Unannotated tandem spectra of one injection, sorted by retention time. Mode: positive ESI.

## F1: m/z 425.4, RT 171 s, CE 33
275.2 / 4
293.2 / 100
294.3 / 10
317.3 / 4
333.4 / 3

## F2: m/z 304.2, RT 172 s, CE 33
199.1 / 21
286.9 / 100

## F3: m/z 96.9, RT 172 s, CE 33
68.9 / 1
96.8 / 100

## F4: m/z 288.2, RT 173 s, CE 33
160.9 / 7
171.1 / 2
180.1 / 6
217.0 / 9
235.1 / 18
252.9 / 96
269.2 / 2
270.3 / 14
270.9 / 100

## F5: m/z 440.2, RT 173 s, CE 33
422.3 / 100
423.3 / 9

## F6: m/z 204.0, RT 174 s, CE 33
187.0 / 100

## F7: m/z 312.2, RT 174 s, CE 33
163.0 / 8
294.9 / 100

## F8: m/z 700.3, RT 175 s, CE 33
205.0 / 6
235.0 / 100
271.2 / 4
291.1 / 9
323.2 / 16
341.2 / 78
358.4 / 2
359.1 / 9
519.1 / 3
520.0 / 5
520.7 / 12

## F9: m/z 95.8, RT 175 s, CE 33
94.9 / 74
95.9 / 100

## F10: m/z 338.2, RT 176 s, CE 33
301.4 / 4
303.3 / 7
321.1 / 100

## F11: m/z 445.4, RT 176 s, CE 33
283.3 / 3
301.2 / 53
302.3 / 6
315.2 / 34
325.3 / 4
343.2 / 72
344.3 / 11
365.3 / 4
383.3 / 100
384.2 / 19
385.3 / 24
386.4 / 4
427.3 / 56
428.3 / 11

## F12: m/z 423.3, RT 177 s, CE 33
293.1 / 100
405.3 / 18

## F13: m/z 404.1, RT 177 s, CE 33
175.1 / 3
180.0 / 2
207.1 / 37
225.0 / 100
242.0 / 6

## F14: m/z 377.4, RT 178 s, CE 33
243.0 / 100
244.1 / 14
359.3 / 18
360.4 / 4

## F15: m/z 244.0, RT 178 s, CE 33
198.0 / 100
227.0 / 10

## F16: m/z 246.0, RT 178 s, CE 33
198.2 / 3
199.3 / 19
200.0 / 100
201.0 / 5
229.0 / 12

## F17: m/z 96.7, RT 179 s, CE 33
55.0 / 1
96.9 / 100

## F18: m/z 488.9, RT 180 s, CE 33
198.0 / 21
199.0 / 6
199.9 / 14
244.0 / 100
244.9 / 40
246.0 / 67
311.3 / 17
312.3 / 4
317.5 / 4
325.3 / 11
326.3 / 8
469.4 / 7
470.3 / 8
471.4 / 3

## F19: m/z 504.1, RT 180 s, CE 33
236.1 / 44
243.9 / 9
282.1 / 21
325.2 / 81
353.3 / 32
354.4 / 20
374.1 / 24
443.5 / 30
450.9 / 12
461.3 / 16
484.4 / 14
485.4 / 35
486.5 / 66
487.2 / 100

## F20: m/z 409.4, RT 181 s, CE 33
184.9 / 56
201.2 / 43
203.1 / 82
229.1 / 37
247.3 / 100
289.3 / 53
319.3 / 30
349.3 / 22
353.2 / 31
366.3 / 21
376.1 / 21
391.2 / 40
392.2 / 27
393.1 / 18

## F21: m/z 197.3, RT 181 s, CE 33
150.2 / 4
151.1 / 7
163.9 / 2
178.1 / 63
179.0 / 100
180.0 / 14

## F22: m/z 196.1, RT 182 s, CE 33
150.1 / 8
163.9 / 7
177.3 / 4
178.1 / 100
179.0 / 12

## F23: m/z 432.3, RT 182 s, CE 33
234.2 / 6
252.1 / 6
269.3 / 4
270.2 / 7
414.7 / 12
415.4 / 100

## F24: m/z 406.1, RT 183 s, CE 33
151.1 / 6
167.2 / 5
173.1 / 2
191.1 / 3
209.1 / 100
227.1 / 39
374.3 / 3
389.1 / 5

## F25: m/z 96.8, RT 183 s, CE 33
95.8 / 72
96.9 / 100

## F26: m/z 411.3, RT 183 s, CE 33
201.0 / 28
203.2 / 100
231.1 / 13
249.2 / 71
250.2 / 10
291.3 / 8
321.3 / 10
327.3 / 70
351.3 / 7
355.2 / 91
356.4 / 16
392.5 / 9
393.4 / 86
394.5 / 15

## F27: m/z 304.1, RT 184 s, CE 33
199.2 / 23
248.4 / 2
262.2 / 3
274.3 / 3
285.2 / 6
286.3 / 26
287.0 / 100

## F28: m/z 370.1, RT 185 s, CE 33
159.1 / 4
177.0 / 17
335.2 / 100
352.2 / 9
352.9 / 42

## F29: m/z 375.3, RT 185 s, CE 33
162.9 / 5
199.0 / 100
200.0 / 8
241.1 / 16
291.2 / 2
295.3 / 3
299.3 / 4
315.4 / 9
329.4 / 6
331.2 / 8
339.3 / 7
356.4 / 3
357.3 / 27
358.4 / 5

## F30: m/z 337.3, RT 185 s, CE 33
175.0 / 20
185.0 / 100
186.1 / 7
248.1 / 2
300.4 / 3
301.4 / 14
305.1 / 21
306.2 / 3
318.2 / 10
319.1 / 26
320.2 / 27

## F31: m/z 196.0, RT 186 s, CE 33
163.2 / 15
163.9 / 100
177.1 / 5
178.0 / 6
179.1 / 3
181.9 / 4

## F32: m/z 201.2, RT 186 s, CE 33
72.0 / 2
183.1 / 3
184.2 / 100
185.1 / 3

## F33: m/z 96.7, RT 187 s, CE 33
95.9 / 81
96.9 / 100

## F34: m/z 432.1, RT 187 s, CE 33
148.9 / 5
167.0 / 7
198.5 / 8
199.2 / 24
217.1 / 37
235.1 / 100
252.0 / 5
253.0 / 10
269.2 / 11
396.2 / 5
397.0 / 13
413.1 / 7
414.4 / 15
415.1 / 21

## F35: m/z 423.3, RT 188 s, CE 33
261.1 / 100
262.1 / 11

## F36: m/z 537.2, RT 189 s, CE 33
281.2 / 4
301.3 / 4
343.2 / 41
357.3 / 13
375.2 / 50
483.1 / 2
503.2 / 3
504.3 / 3
505.2 / 5
519.1 / 100
520.1 / 3

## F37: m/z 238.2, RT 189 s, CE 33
95.8 / 35
108.0 / 4
109.9 / 34
122.0 / 2
192.2 / 8
202.2 / 5
203.2 / 3
206.8 / 2
220.1 / 100
221.1 / 19

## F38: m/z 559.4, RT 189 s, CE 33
483.3 / 4
485.3 / 4
527.3 / 100
528.3 / 25
531.3 / 2
541.4 / 8
542.3 / 2

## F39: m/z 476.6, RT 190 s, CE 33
459.4 / 100
460.5 / 10

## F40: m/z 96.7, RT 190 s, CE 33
95.9 / 96
97.1 / 100

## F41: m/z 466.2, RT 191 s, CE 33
223.2 / 5
251.2 / 21
268.2 / 3
269.1 / 29
285.2 / 5
286.4 / 5
287.2 / 11
412.6 / 14
429.7 / 7
430.4 / 14
431.1 / 100
447.3 / 8
448.2 / 42
449.2 / 9

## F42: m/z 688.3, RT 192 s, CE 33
494.3 / 43
526.4 / 100
656.3 / 8

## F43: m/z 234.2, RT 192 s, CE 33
217.0 / 100

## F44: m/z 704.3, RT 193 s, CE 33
492.5 / 2
524.3 / 42
542.3 / 21
654.3 / 6
686.2 / 100

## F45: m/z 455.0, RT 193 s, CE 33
239.1 / 100

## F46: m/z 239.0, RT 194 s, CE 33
133.0 / 16
143.2 / 6
181.3 / 10
193.3 / 8
194.7 / 18
196.1 / 6
197.1 / 12
201.9 / 10
207.0 / 19
209.1 / 14
220.3 / 27
221.3 / 100
222.2 / 9
223.6 / 6

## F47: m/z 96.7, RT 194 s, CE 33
96.0 / 44
96.8 / 100

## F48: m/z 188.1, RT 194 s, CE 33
170.1 / 100

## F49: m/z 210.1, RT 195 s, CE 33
133.9 / 15
135.0 / 17
151.1 / 41
163.1 / 10
164.1 / 15
167.1 / 42
168.0 / 7
173.1 / 9
177.0 / 43
177.9 / 100
181.0 / 12
191.2 / 52
192.1 / 40
193.0 / 64

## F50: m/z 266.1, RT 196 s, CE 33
231.1 / 100

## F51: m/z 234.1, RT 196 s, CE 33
217.1 / 100

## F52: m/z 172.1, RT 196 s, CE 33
153.0 / 3
154.2 / 11
155.0 / 100

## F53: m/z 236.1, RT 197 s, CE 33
159.0 / 100
218.5 / 14

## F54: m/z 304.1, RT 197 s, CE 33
199.1 / 21
285.5 / 6
286.3 / 19
286.9 / 100

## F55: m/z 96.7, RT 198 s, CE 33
95.8 / 58
96.9 / 100

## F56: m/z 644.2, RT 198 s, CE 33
267.4 / 2
285.1 / 33
429.3 / 100
446.7 / 4
447.4 / 17
590.8 / 3
591.4 / 36
599.3 / 6
600.5 / 2
601.4 / 3
608.4 / 4
609.2 / 24
613.5 / 3
626.6 / 2

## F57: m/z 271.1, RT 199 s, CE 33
83.9 / 15
133.1 / 10
194.2 / 70
195.1 / 10
197.2 / 15
209.1 / 11
212.2 / 9
235.3 / 17
238.3 / 20
239.2 / 12
242.2 / 12
252.1 / 64
253.1 / 100
254.2 / 21

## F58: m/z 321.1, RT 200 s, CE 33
164.2 / 2
181.9 / 100
302.9 / 26

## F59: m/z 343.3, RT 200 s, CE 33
148.0 / 3
160.1 / 5
204.1 / 31
205.2 / 4
206.2 / 31
207.1 / 100
208.1 / 7
281.0 / 38
282.3 / 6
325.2 / 26
326.2 / 10

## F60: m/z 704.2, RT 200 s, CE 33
492.4 / 3
524.4 / 43
541.5 / 2
542.1 / 7
654.4 / 5
686.2 / 100

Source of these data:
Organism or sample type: Nicotiana tabacum
Sample: method: LC-MS positive ion mode, Thermo LTQ; material: leaf; strain: White Burley
Dataset: M-CMV infected Nicotiana tabacum
Accession: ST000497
